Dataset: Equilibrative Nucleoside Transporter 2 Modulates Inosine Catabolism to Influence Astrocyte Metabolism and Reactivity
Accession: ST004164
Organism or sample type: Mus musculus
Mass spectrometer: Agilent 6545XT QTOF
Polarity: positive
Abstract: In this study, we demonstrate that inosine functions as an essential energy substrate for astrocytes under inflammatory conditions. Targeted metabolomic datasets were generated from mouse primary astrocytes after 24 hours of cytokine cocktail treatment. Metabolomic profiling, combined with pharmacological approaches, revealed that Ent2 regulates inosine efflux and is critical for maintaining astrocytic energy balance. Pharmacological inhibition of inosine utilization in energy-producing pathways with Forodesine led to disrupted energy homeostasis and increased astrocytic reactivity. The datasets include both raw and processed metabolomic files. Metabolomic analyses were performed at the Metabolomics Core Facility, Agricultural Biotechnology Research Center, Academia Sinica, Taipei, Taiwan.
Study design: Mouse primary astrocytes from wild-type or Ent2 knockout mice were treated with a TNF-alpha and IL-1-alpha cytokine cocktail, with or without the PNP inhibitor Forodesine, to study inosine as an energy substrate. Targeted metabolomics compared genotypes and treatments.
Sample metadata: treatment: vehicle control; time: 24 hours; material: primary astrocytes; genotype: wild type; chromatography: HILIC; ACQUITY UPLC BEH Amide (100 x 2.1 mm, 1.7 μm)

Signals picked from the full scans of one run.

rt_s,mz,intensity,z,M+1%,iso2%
490,857.269,1.1e3,-,-,-
490,910.162,5.4e2,-,-,-
490,910.051,5.1e2,-,-,-
490,818.947,5.0e2,-,-,-
490,783.243,4.8e2,-,-,-
490,659.902,3.4e2,-,-,-
490,716.391,5.5e2,-,-,-
490,859.466,4.8e2,-,-,-
490,1224.523,4.6e2,-,-,-
490,716.557,4.6e2,-,-,-
490,859.868,3.9e2,-,-,-
491,955.297,9.5e2,-,-,-
491,819.147,5.6e2,-,-,-
491,819.249,5.4e2,-,-,-
491,956.960,5.2e2,3,117,-
491,857.871,4.3e2,-,-,-
491,1074.457,5.3e2,-,-,-
491,781.332,5.0e2,-,-,-
491,1224.236,4.3e2,-,-,-
491,183.101,2.6e2,-,-,-
492,909.939,6.3e2,3,88,-
492,819.047,5.1e2,-,-,-
492,859.567,4.7e2,-,-,-
492,1071.208,6.6e2,-,-,-
492,909.828,5.0e2,-,-,-
492,714.390,4.4e2,-,-,-
492,100.075,3.5e2,-,-,-
492,250.986,3.5e2,-,-,-
492,124.076,3.2e2,-,-,-
493,955.408,6.6e2,-,-,-
493,954.629,3.7e2,-,-,-
493,859.767,5.2e2,-,-,-
493,857.069,4.0e2,-,-,-
493,156.139,2.9e2,-,-,-
493,304.898,2.7e2,-,-,-
493,413.264,2.3e2,-,-,-
494,1074.582,3.7e2,-,-,-
495,957.183,4.7e2,-,-,-
495,421.328,2.7e2,-,-,-
496,783.425,3.4e2,-,-,-
496,261.174,3.2e2,-,-,-
496,783.149,2.9e2,-,-,-
496,251.982,2.4e2,-,-,-
496,218.185,5.8e2,-,-,-
497,55.054,3.5e2,-,-,-
497,235.060,2.9e2,-,-,-
497,112.076,2.6e2,-,-,-
498,155.069,3.4e2,-,-,-
498,716.474,3.4e2,-,-,-
499,183.101,2.9e2,-,-,-
500,116.071,3.4e2,-,-,-
500,128.070,3.0e2,-,-,-
500,105.954,2.8e2,-,-,-
501,857.672,3.8e2,-,-,-
502,315.239,3.6e2,-,-,-
502,156.139,3.3e2,-,-,-
503,127.075,3.4e2,-,-,-
503,205.035,3.3e2,-,-,-
503,125.071,2.9e2,-,-,-
503,139.075,3.7e2,-,-,-
504,79.054,4.0e2,-,-,-
505,130.159,3.7e2,-,-,-
505,111.080,3.6e2,-,-,-
507,109.064,3.9e2,-,-,-
508,105.953,3.2e2,-,-,-
508,235.060,3.1e2,-,-,-
508,137.096,2.8e2,-,-,-
508,399.346,4.1e2,-,-,-
509,73.085,2.9e2,-,-,-
510,901.928,5.9e2,-,-,-
510,902.202,4.2e2,-,-,-
510,183.101,2.8e2,-,-,-
510,992.220,5.8e2,-,-,-
510,902.019,5.4e2,-,-,-
510,84.045,3.0e2,-,-,-
511,55.054,3.7e2,-,-,-
511,156.961,3.3e2,-,-,-
511,992.019,5.7e2,-,-,-
511,763.248,4.6e2,-,-,-
512,827.017,4.6e2,-,-,-
512,125.070,3.4e2,-,-,-
513,111.080,4.5e2,-,-,-
513,763.325,4.4e2,-,-,-
513,901.744,3.6e2,-,-,-
513,70.065,3.4e2,-,-,-
513,375.097,3.2e2,-,-,-
513,107.086,3.0e2,-,-,-
513,124.076,2.4e2,-,-,-
513,902.110,5.0e2,-,-,-
513,826.936,4.4e2,-,-,-
513,708.874,3.7e2,-,-,-
513,421.328,3.5e2,-,-,-
514,901.837,5.6e2,-,-,-
514,708.945,4.2e2,-,-,-
514,763.479,2.8e2,-,-,-
515,991.919,5.7e2,-,-,-
515,137.097,2.9e2,-,-,-
516,992.321,5.2e2,-,-,-
517,826.852,5.5e2,-,-,-
517,130.159,4.0e2,-,-,-
517,992.422,4.1e2,-,-,-
517,84.045,3.2e2,-,-,-
518,155.070,3.7e2,-,-,-
518,111.080,5.8e2,-,-,-
518,827.102,4.3e2,-,-,-
518,113.108,4.3e2,-,-,-
518,116.071,3.7e2,-,-,-
519,992.119,5.6e2,-,-,-
521,991.818,5.8e2,2,73,-
521,763.323,4.3e2,-,-,-
521,123.055,2.7e2,-,-,-
524,155.070,3.2e2,-,-,-
525,111.080,5.5e2,-,-,-
525,763.248,4.3e2,-,-,-
525,137.097,2.8e2,-,-,-
526,153.091,3.6e2,-,-,-
526,304.898,3.4e2,-,-,-
526,320.873,2.9e2,-,-,-
526,139.075,3.8e2,-,-,-
526,113.109,3.1e2,-,-,-
528,152.070,3.3e2,-,-,-
528,421.328,2.9e2,-,-,-
528,55.054,3.2e2,-,-,-
529,115.076,5.1e2,-,-,-
529,128.070,3.3e2,-,-,-
529,183.101,2.8e2,-,-,-
530,153.138,3.4e2,-,-,-
530,902.197,2.8e2,-,-,-
531,250.986,3.7e2,-,-,-
531,125.071,2.7e2,-,-,-
531,130.142,2.6e2,-,-,-
532,174.160,8.6e2,-,-,-
532,826.767,3.3e2,-,-,-
532,79.054,3.1e2,-,-,-
533,155.069,3.2e2,-,-,-
533,991.820,3.2e2,-,-,-
533,182.081,3.0e2,-,-,-
533,100.075,2.9e2,-,-,-
535,205.034,5.0e2,-,-,-
535,992.220,4.9e2,-,-,-
535,826.936,4.3e2,-,-,-
535,105.103,3.0e2,-,-,-
536,686.282,6.9e2,-,-,-
536,902.110,5.6e2,-,-,-
537,826.854,2.6e2,-,-,-
538,707.261,5.0e2,-,-,-
538,827.019,4.0e2,-,-,-
538,114.092,3.3e2,-,-,-
539,263.145,8.6e2,-,-,-
540,275.207,1.1e3,-,-,-
540,128.070,2.7e2,-,-,-
540,111.080,5.2e2,-,-,-
541,225.131,7.4e2,-,-,-
541,153.138,3.3e2,-,-,-
541,152.070,3.2e2,-,-,-
542,826.766,3.3e2,-,-,-
544,111.080,6.0e2,-,-,-
544,153.091,3.0e2,-,-,-
544,175.119,2.9e2,-,-,-
545,139.076,3.9e2,-,-,-
545,375.097,3.7e2,-,-,-
545,902.110,3.1e2,-,-,-
545,400.648,6.8e2,-,-,-
545,152.070,2.7e2,-,-,-
545,165.054,2.7e2,-,-,-
546,79.054,3.2e2,-,-,-
547,137.096,3.0e2,-,-,-
547,130.159,3.6e2,-,-,-
547,155.069,3.2e2,-,-,-
549,124.076,2.9e2,-,-,-
549,109.064,4.1e2,-,-,-
550,112.076,2.7e2,-,-,-
551,139.075,4.1e2,-,-,-
551,222.112,7.1e2,-,-,-
551,250.987,3.3e2,-,-,-
552,901.932,3.6e2,-,-,-
552,111.080,4.7e2,-,-,-
553,551.326,6.8e2,-,-,-
553,79.054,3.3e2,-,-,-
554,100.075,3.0e2,-,-,-
554,175.119,2.8e2,-,-,-
557,252.663,3.2e2,-,-,-
557,128.070,3.1e2,-,-,-
559,252.163,1.0e3,-,-,-
560,250.986,3.3e2,-,-,-
561,112.076,2.5e2,-,-,-
562,130.159,2.6e2,-,-,-
563,122.096,3.1e2,-,-,-
563,421.328,2.8e2,-,-,-
563,127.074,4.8e2,-,-,-
564,544.876,3.9e2,-,-,-
564,155.069,3.5e2,-,-,-
564,180.998,5.9e2,-,-,-
565,109.064,4.2e2,-,-,-
565,153.091,4.1e2,-,-,-
565,139.075,3.6e2,-,-,-
565,182.081,2.8e2,-,-,-
566,116.070,3.2e2,-,-,-
566,128.070,3.0e2,-,-,-
567,411.673,3.5e2,-,-,-
